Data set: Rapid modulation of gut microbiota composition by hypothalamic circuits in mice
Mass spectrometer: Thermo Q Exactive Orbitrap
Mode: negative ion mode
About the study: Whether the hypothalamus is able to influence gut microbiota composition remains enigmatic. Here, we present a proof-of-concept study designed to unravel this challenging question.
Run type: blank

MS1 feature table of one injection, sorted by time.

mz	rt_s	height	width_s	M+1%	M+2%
401.9258	859	3.6e4	35	-	-
274.9087	859	2.3e4	35	-	-
147.0150	862	2.2e4	29	-	-
63.9925	868	6.7e4	58	-	-
92.0351	868	6.1e4	35	-	-
375.2757	868	5.2e4	51	-	-
196.9476	868	4.8e4	183	-	-
125.0368	868	4.5e4	48	-	-
144.9930	868	3.5e4	48	-	-
453.2863	868	3.4e4	61	-	-
90.9920	872	8.5e4	42	-	-
295.2278	872	2.5e4	29	-	-
299.9309	878	3.9e4	83	-	-
242.9436	881	3.4e4	29	-	-
229.0059	884	7.9e4	13	-	-
209.9197	884	4.9e4	160	-	-
281.9243	884	3.4e4	48	-	-
146.9732	888	9.3e4	292	-	-
177.9064	888	3.4e4	23	-	-
130.9585	891	8.8e4	93	-	-
143.0724	891	3.1e4	35	-	-
240.9289	891	2.9e4	32	-	-
182.9969	897	1.0e5	45	-	-
214.9541	897	4.6e4	106	-	-
91.0382	897	3.2e4	42	-	-
82.9467	897	3.1e4	77	-	-
146.9740	901	9.5e4	23	-	-
229.0054	901	7.2e4	23	-	-
118.9053	901	4.7e4	61	-	-
130.0886	904	6.8e4	13	-	-
101.0255	904	6.2e4	39	-	-
125.0368	904	5.6e4	39	-	-
69.0095	904	5.0e4	125	-	-
139.0050	904	4.0e4	58	-	-
156.0676	904	4.0e4	39	-	-
299.9311	904	3.5e4	29	-	-
124.0416	904	3.2e4	19	-	-
144.9246	904	3.1e4	45	-	-
342.8778	904	2.4e4	26	-	-
88.0045	907	4.7e4	48	-	-
197.8528	907	4.0e4	22	-	-
375.2752	907	3.0e4	29	-	-
90.0284	910	1.1e5	96	-	-
148.0450	910	4.7e4	39	-	-
228.0644	910	3.4e4	39	-	-
134.0506	910	2.9e4	32	-	-
193.0363	910	2.8e4	26	-	-
183.8490	910	2.4e4	22	-	-
182.9976	913	1.0e5	83	-	-
181.9386	913	9.8e4	87	-	-
164.9486	913	7.7e4	42	-	-
254.9168	913	4.2e4	19	-	-
299.9191	913	3.8e4	64	-	-
235.9264	923	4.5e4	74	-	-
164.9581	923	4.0e4	80	-	-
247.8908	926	3.1e4	32	-	-
242.9437	926	3.0e4	32	-	-
170.8853	926	2.8e4	29	-	-
188.9339	929	5.1e4	347	-	-
210.8679	929	2.4e4	22	-	-
195.8559	933	3.0e4	26	-	-
90.9935	936	1.5e5	51	-	-
194.0830	936	5.3e4	119	-	-
257.9188	936	3.2e4	29	-	-
316.8748	936	3.1e4	22	-	-
187.9426	936	2.8e4	45	-	-
168.8372	939	3.9e4	119	-	-
73.9708	939	3.7e4	106	-	-
228.9991	942	1.5e5	13	-	-
130.9849	942	6.1e4	67	-	-
135.9722	942	4.9e4	102	-	-
216.9377	942	4.6e4	64	-	-
142.9973	942	3.6e4	58	-	-
92.0351	945	6.4e4	38	-	-
145.9509	945	5.9e4	193	-	-
203.0056	945	3.7e4	32	-	-
143.0726	945	2.9e4	29	-	-
126.0210	949	4.0e4	93	-	-
162.9836	949	2.2e4	22	-	-
246.9878	952	8.2e4	29	-	-
294.9535	952	7.1e4	48	-	-
128.8793	952	4.4e4	99	-	-
270.9921	952	3.6e4	22	-	-
208.9616	952	3.6e4	42	-	-
299.9190	952	3.5e4	29	-	-
183.0052	952	3.4e4	42	-	-
165.9408	952	3.0e4	32	-	-
159.0674	952	2.6e4	35	-	-
191.8630	952	2.5e4	39	-	-
63.9926	955	7.4e4	115	-	-
148.9508	955	6.3e4	61	-	-
90.9874	955	5.1e4	29	-	-
101.0256	955	4.1e4	22	-	-
137.0368	955	4.0e4	58	-	-
172.8311	955	3.8e4	19	-	-
362.9409	955	3.5e4	42	-	-
185.0575	955	2.1e4	29	-	-
192.9596	958	1.3e5	45	-	-
130.0885	958	1.2e5	19	-	-
243.9562	958	9.1e4	38	-	-
